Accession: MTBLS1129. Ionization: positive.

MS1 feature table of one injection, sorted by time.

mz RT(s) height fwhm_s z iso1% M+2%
147.034 272 2.3e3 5 - - -
229.142 272 2.3e3 8 - - -
256.954 273 3.3e3 12 - - -
257.975 273 5.0e3 5 - - -
557.221 274 5.3e3 3 - - -
274.968 275 2.5e3 3 - - -
257.979 275 5.0e3 5 - - -
494.287 276 4.1e3 3 1 25 -
259.094 276 2.6e3 3 - - -
287.173 276 1.1e4 3 1 15 -
232.927 276 9.3e3 243 - - -
265.190 276 4.1e3 3 - - -
272.933 277 9.2e3 6 - - -
257.975 277 5.2e3 3 - - -
510.318 277 2.4e3 2 - - -
367.136 277 8.0e3 3 1 16 -
316.248 277 2.4e3 3 - - -
219.896 278 3.7e3 13 - - -
250.177 279 5.7e3 4 - - -
245.914 279 2.5e3 9 - - -
229.139 279 2.4e3 7 - - -
239.966 280 1.1e4 32 - - -
279.092 280 9.7e3 157 - - -
301.076 280 3.6e3 56 - - -
260.925 280 2.7e3 64 - - -
790.557 280 2.5e3 17 - - -
362.192 281 4.4e3 3 1 19 -
245.917 281 2.3e3 3 - - -
249.918 281 2.5e3 3 - - -
955.614 281 2.3e3 5 - - -
761.591 282 3.3e3 19 - - -
271.188 282 9.1e3 3 - - -
257.979 282 5.0e3 5 - - -
345.109 282 4.6e3 3 - - -
418.262 282 2.3e3 5 - - -
257.975 282 4.9e3 13 - - -
247.176 283 3.3e3 2 - - -
344.212 283 4.1e3 3 - - -
171.992 283 3.6e3 216 - - -
308.126 284 4.7e3 3 - - -
270.168 284 2.6e3 3 - - -
156.041 285 5.5e3 210 2 19 -
215.092 285 4.5e3 107 - - -
208.943 285 4.0e3 152 - - -
236.999 285 3.2e3 48 - - -
167.548 285 3.1e3 109 - - -
790.555 286 2.9e3 32 - - -
359.289 287 7.0e3 3 - - -
760.586 287 4.9e3 16 - - -
315.097 288 5.5e3 3 - - -
494.288 288 4.9e3 3 1 23 -
271.110 288 3.6e3 3 - - -
347.122 288 3.3e3 3 - - -
385.079 288 8.8e3 3 1 19 -
392.183 288 3.1e3 3 - - -
254.105 288 2.3e3 3 - - -
126.989 288 4.6e3 262 - - -
355.261 290 2.4e3 3 - - -
353.156 290 3.8e3 3 - - -
274.965 290 2.5e3 2 - - -
282.907 290 4.1e3 3 - - -
247.891 290 2.3e3 3 - - -
418.261 291 3.1e3 3 - - -
309.131 291 8.1e3 3 - - -
249.918 291 2.4e3 3 - - -
255.157 292 4.1e3 3 - - -
239.969 293 9.9e3 2 - - -
350.139 293 2.8e3 3 - - -
518.327 294 2.4e3 4 - - -
257.979 294 4.7e3 3 - - -
171.136 294 3.6e3 2 - - -
414.300 294 3.4e3 3 - - -
245.914 294 2.6e3 13 - - -
249.915 295 2.3e3 2 - - -
274.965 295 2.4e3 3 - - -
318.299 296 4.1e3 3 - - -
500.276 296 2.6e3 4 - - -
225.914 296 2.3e3 3 - - -
90.526 297 4.9e3 177 - - -
257.975 297 4.4e3 4 - - -
282.903 297 4.2e3 1 - - -
344.220 298 4.7e3 3 - - -
225.911 298 2.4e3 3 - - -
249.922 298 2.4e3 2 - - -
288.291 299 1.0e4 7 1 19 -
245.080 299 4.8e3 3 - - -
282.907 299 4.0e3 2 - - -
149.021 299 2.4e3 1 - - -
759.571 299 2.3e3 4 - - -
385.305 299 7.9e3 3 1 24 -
358.228 299 3.0e3 3 - - -
147.035 299 2.8e3 54 - - -
274.965 299 2.6e3 17 - - -
257.979 299 4.3e3 3 - - -
198.940 301 1.4e4 95 - - -
316.055 301 1.3e4 1 - - -
194.154 301 1.0e4 105 - - -
280.099 301 8.6e3 2 - - -
101.950 301 8.2e3 1 - - -
151.035 301 7.1e3 94 - - -
100.112 301 4.4e3 2 - - -
77.039 301 3.9e3 3 - - -
375.216 301 3.1e3 2 - - -
149.954 301 2.4e3 2 - - -
361.869 301 2.3e3 3 - - -
239.966 301 1.1e4 66 - - -
158.961 301 8.0e3 143 - - -
257.975 301 4.5e3 6 - - -
627.532 301 3.1e3 49 - - -
169.976 301 2.4e3 101 - - -
255.945 301 1.8e4 65 - - -
272.257 302 9.7e3 3 - - -
254.246 302 6.2e3 3 - - -
512.334 302 5.4e3 3 1 27 -
236.999 302 3.1e3 8 - - -
260.238 302 2.6e3 3 - - -
225.908 303 2.4e3 2 - - -
90.507 303 4.1e3 3 - - -
217.101 303 2.3e3 3 - - -
500.275 305 2.6e3 4 - - -
273.955 305 4.6e3 18 - - -
465.346 305 3.0e3 3 1 26 -
217.107 306 2.3e3 3 - - -
255.945 306 1.6e4 27 - - -
184.002 306 1.1e4 203 - - -
443.233 306 6.5e3 3 1 29 -
215.158 306 1.8e4 3 - - -
535.205 306 6.5e3 3 1 25 108
318.106 306 5.8e3 3 1 18 46
491.229 307 1.2e4 3 1 23 53
244.261 307 4.7e3 3 - - -
176.971 307 2.8e3 153 - - -
130.966 307 2.0e4 168 - - -
249.918 307 2.5e3 3 - - -
225.908 307 2.3e3 4 - - -
260.925 308 2.6e3 6 - - -
760.577 308 4.4e3 3 - - -
254.246 309 4.1e3 3 - - -
257.975 309 4.4e3 18 - - -
254.249 309 4.2e3 3 - - -
475.243 309 2.3e3 3 - - -
348.990 310 4.1e3 4 - - -
219.896 310 4.0e3 62 - - -
214.252 310 1.0e4 3 - - -
518.282 310 4.1e3 3 1 28 -
534.250 310 4.0e3 3 - - -
258.623 310 2.6e3 3 - - -
327.008 310 2.6e3 4 - - -
348.213 310 4.3e3 3 - - -
350.986 310 3.8e3 4 - - -
473.197 310 2.8e3 4 - - -
329.003 310 2.6e3 4 - - -
217.101 310 2.5e3 6 - - -
520.340 311 7.9e3 3 1 24 -
560.331 311 4.2e3 3 1 27 -
279.647 311 3.5e3 3 - - -
104.106 311 8.1e3 3 - - -
419.240 311 4.8e3 3 1 20 -
288.652 311 4.5e3 4 - - -
249.918 311 2.6e3 5 - - -
73.531 312 3.3e3 126 - - -
536.331 312 2.5e3 4 - - -
407.239 312 3.0e3 11 - - -
761.590 312 2.5e3 26 - - -
256.299 312 5.4e3 3 - - -
169.044 312 4.6e3 6 - - -
82.014 312 3.9e3 241 - - -
256.954 312 3.8e3 36 - - -
288.287 313 4.3e3 2 - - -
388.304 313 3.1e3 3 1 27 -
236.999 314 2.9e3 15 - - -
409.254 314 5.2e3 3 1 22 -
90.507 314 4.4e3 10 - - -
344.279 314 5.1e3 3 1 22 -
603.536 315 2.9e3 58 - - -
274.968 315 2.3e3 2 - - -
272.933 315 9.9e3 17 - - -
627.540 316 3.3e3 4 - - -
229.139 316 2.5e3 16 - - -
790.565 316 2.3e3 3 - - -
238.216 316 4.5e3 3 - - -
370.352 316 2.4e3 3 - - -
217.107 316 2.3e3 3 - - -
274.965 317 2.4e3 3 - - -
169.048 317 4.4e3 3 - - -
282.907 317 4.3e3 8 - - -
215.092 317 4.4e3 69 - - -
225.911 318 2.9e3 25 - - -
274.273 318 2.5e3 4 - - -
249.915 318 2.4e3 13 - - -
260.925 318 2.6e3 16 - - -
169.045 319 4.5e3 55 - - -
494.287 320 1.8e4 4 1 23 -
174.127 320 1.2e4 3 1 15 -
129.979 320 3.3e3 142 - - -
280.263 320 1.3e4 3 - - -
209.190 320 4.9e3 5 - - -
298.275 320 2.7e3 3 - - -
558.318 321 2.5e3 5 1 33 -
287.645 321 6.5e3 4 2 24 -
